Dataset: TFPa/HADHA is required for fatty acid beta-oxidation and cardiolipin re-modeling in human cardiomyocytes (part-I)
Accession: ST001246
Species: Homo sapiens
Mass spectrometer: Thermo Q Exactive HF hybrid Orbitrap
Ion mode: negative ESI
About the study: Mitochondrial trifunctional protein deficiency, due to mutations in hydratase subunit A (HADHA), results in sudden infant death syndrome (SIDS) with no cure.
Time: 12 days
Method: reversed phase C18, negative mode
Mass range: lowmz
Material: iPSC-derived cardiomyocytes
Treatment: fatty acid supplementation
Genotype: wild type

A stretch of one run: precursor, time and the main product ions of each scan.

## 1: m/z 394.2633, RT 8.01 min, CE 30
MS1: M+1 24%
```
220.7082, 100%
317.4602, 74%
```

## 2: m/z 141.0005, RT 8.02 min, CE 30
```
87.5012, 100%
```

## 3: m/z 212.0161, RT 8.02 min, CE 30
```
148.1122, 100%
146.0966, 51%
92.0493, 36%
141.0005, 31%
156.0111, 27%
136.0426, 26%
134.0267, 6%
```

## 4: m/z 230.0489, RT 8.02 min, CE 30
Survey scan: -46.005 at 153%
```
217.5595, 100%
217.5821, 71%
88.1034, 36%
103.9182, 35%
141.6258, 33%
78.6056, 32%
82.9618, 31%
105.8060, 30%
```

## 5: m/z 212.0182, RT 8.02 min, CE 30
```
148.1122, 100%
146.0965, 50%
92.0493, 31%
141.0004, 28%
156.0116, 22%
136.0428, 21%
212.0152, 6%
```

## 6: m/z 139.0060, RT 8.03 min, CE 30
```
96.9589, 100%
139.0061, 24%
99.7516, 5%
93.4196, 5%
```

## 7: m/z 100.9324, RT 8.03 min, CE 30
```
100.9324, 100%
99.9246, 61%
```

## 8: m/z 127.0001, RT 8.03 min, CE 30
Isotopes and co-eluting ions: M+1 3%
```
104.9107, 100%
```

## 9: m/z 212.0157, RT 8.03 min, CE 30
```
148.1123, 100%
146.0965, 43%
141.0005, 31%
92.0493, 30%
136.0427, 24%
156.0115, 17%
212.0118, 6%
```

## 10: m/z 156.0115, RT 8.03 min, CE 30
```
156.0116, 100%
92.0493, 43%
79.9797, 2%
129.0447, 2%
78.9722, 2%
88.0028, 1%
```

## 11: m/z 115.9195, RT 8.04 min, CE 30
```
115.9198, 100%
89.0132, 45%
99.9247, 18%
```

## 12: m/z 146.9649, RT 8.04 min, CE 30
```
75.6864, 100%
99.5589, 98%
123.7537, 94%
70.3830, 91%
```

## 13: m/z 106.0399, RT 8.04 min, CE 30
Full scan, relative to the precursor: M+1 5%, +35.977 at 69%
```
106.0399, 100%
72.7730, 3%
```

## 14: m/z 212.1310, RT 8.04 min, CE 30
```
148.1122, 100%
146.0966, 45%
141.0005, 30%
92.0493, 30%
136.0427, 21%
156.0116, 17%
134.0274, 5%
```

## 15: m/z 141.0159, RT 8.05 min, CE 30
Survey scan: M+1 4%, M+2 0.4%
```
92.0678, 100%
105.9040, 100%
101.9408, 100%
94.0298, 99%
106.0042, 96%
73.9161, 93%
115.9034, 91%
114.0071, 91%
124.0160, 86%
97.9901, 83%
77.0001, 82%
92.0865, 81%
126.1334, 80%
124.0751, 79%
75.9103, 79%
```

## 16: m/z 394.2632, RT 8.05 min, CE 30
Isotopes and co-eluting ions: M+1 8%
```
70.9735, 100%
389.7939, 98%
213.8002, 96%
114.8531, 95%
378.8010, 94%
126.0375, 83%
```

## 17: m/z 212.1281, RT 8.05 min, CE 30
```
148.1122, 100%
146.0965, 45%
141.0003, 34%
92.0493, 26%
136.0427, 22%
156.0117, 17%
```

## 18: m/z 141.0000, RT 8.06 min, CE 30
```
92.8111, 100%
108.4557, 88%
82.8854, 87%
114.7723, 83%
```

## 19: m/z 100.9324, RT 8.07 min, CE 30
```
100.9324, 100%
99.9246, 64%
```

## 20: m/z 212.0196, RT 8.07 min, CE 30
```
148.1122, 100%
146.0965, 41%
141.0004, 29%
92.0493, 28%
136.0426, 22%
156.0114, 19%
```

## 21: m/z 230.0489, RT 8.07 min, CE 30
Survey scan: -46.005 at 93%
```
217.5641, 100%
114.5757, 49%
77.3831, 45%
73.4966, 43%
81.0922, 43%
```

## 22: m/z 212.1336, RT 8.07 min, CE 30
```
148.1122, 100%
146.0965, 43%
92.0493, 30%
141.0004, 28%
136.0426, 22%
156.0117, 19%
```

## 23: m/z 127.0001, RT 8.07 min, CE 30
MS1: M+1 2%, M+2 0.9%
```
119.3495, 100%
113.8885, 96%
78.0638, 87%
121.6738, 85%
115.5992, 82%
```

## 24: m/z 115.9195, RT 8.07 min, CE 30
```
115.9195, 100%
89.0133, 35%
99.9245, 25%
```

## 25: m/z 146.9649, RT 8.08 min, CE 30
```
87.0676, 100%
84.0340, 91%
95.4912, 89%
88.3168, 82%
```

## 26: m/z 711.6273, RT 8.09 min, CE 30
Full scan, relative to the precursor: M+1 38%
```
279.2335, 100%
280.2377, 56%
253.2170, 42%
152.9950, 24%
254.2211, 20%
651.6399, 9%
281.2410, 7%
394.2754, 6%
394.2199, 6%
146.0070, 5%
375.2615, 5%
83.9276, 5%
```

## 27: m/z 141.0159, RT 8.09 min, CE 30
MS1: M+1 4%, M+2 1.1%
```
124.1477, 100%
```

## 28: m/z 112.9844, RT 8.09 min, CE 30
```
92.9407, 100%
73.0375, 97%
99.0687, 93%
77.0313, 90%
72.8943, 87%
93.9533, 87%
```

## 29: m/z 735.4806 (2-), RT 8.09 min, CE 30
```
279.2330, 100%
303.2331, 22%
280.2365, 19%
152.9950, 15%
415.2262, 12%
675.6539, 10%
304.2343, 3%
```

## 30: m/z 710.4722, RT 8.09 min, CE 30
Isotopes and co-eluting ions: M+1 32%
```
279.2330, 100%
253.2178, 33%
650.6381, 26%
152.9949, 11%
415.2266, 10%
280.2367, 8%
393.3938, 6%
394.3953, 5%
389.2082, 4%
78.9578, 4%
649.6290, 3%
```

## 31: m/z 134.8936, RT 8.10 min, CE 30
```
134.8936, 100%
99.9246, 1%
107.9446, 1%
```

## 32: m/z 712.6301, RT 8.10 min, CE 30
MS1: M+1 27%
```
217.5684, 100%
280.2366, 47%
354.2259, 27%
366.8142, 24%
120.7256, 24%
70.7099, 22%
```

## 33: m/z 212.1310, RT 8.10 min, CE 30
```
148.1122, 100%
146.0965, 49%
141.0006, 32%
92.0494, 31%
136.0425, 23%
156.0118, 23%
134.0271, 6%
```

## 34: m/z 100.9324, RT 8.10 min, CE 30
```
100.9324, 100%
99.9246, 68%
```

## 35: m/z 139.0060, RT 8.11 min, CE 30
```
96.9589, 100%
139.0061, 35%
95.4905, 4%
```

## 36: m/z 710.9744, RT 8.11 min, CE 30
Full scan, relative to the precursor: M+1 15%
```
279.2330, 100%
650.6372, 39%
253.2173, 35%
280.2366, 21%
152.9950, 12%
415.2243, 11%
393.3937, 10%
394.3951, 8%
254.2202, 7%
392.3910, 6%
78.9578, 4%
389.2097, 4%
620.6281, 3%
416.2315, 3%
```

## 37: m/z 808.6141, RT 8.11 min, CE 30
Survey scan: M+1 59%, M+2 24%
```
115.9196, 100%
158.9746, 43%
100.9324, 32%
```

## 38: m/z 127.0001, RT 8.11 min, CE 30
```
105.3529, 100%
```

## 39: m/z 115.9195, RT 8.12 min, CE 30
```
115.9195, 100%
89.0133, 42%
99.9249, 14%
104.8670, 7%
```

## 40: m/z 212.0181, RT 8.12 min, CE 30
```
148.1121, 100%
146.0966, 47%
141.0006, 33%
92.0494, 32%
136.0427, 23%
156.0114, 21%
```

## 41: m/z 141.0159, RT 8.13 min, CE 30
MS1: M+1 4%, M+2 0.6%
```
141.0191, 100%
92.8249, 73%
114.0084, 73%
77.4118, 70%
75.1340, 67%
87.5010, 65%
119.6627, 62%
82.3316, 62%
```

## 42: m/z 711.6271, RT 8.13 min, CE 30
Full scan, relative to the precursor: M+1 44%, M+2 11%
```
279.2333, 100%
280.2368, 45%
651.6446, 34%
253.2166, 32%
152.9949, 14%
254.2215, 13%
281.2400, 12%
394.3967, 9%
393.3947, 8%
415.2230, 4%
279.2687, 4%
711.6317, 4%
78.9581, 4%
416.2262, 4%
177.9202, 3%
485.6589, 3%
255.2265, 3%
```

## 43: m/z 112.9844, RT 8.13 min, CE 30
```
106.9546, 100%
108.0468, 96%
94.8697, 96%
99.9120, 95%
75.9277, 94%
111.1084, 90%
97.9916, 84%
86.9666, 82%
106.0882, 81%
108.0371, 81%
82.9819, 80%
71.0778, 76%
73.9569, 74%
```

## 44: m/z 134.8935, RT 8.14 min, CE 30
```
134.8936, 100%
99.9247, 1%
```

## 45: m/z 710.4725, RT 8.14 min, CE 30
```
279.2330, 100%
650.6382, 69%
253.2170, 33%
393.3924, 12%
415.2251, 12%
152.9949, 11%
394.3949, 11%
392.3933, 7%
649.6317, 6%
280.2364, 5%
620.6216, 5%
389.2088, 4%
237.2215, 4%
238.2255, 4%
304.2403, 4%
350.3515, 3%
```

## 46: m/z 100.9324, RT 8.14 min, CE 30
```
100.9324, 100%
99.9246, 77%
```

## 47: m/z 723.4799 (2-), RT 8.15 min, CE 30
```
279.2331, 100%
415.2256, 11%
152.9949, 10%
280.2364, 6%
```

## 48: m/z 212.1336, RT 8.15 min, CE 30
```
148.1122, 100%
146.0965, 44%
141.0005, 30%
92.0494, 28%
156.0117, 21%
136.0426, 20%
134.0271, 6%
```

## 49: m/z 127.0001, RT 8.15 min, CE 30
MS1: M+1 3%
```
71.4099, 100%
85.2946, 90%
```

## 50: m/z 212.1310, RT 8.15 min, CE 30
```
148.1122, 100%
146.0965, 46%
141.0004, 31%
92.0494, 29%
136.0426, 23%
156.0114, 18%
134.0268, 7%
```

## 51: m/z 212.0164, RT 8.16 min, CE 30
```
148.1122, 100%
146.0965, 44%
92.0493, 28%
141.0004, 27%
156.0115, 23%
136.0428, 19%
```
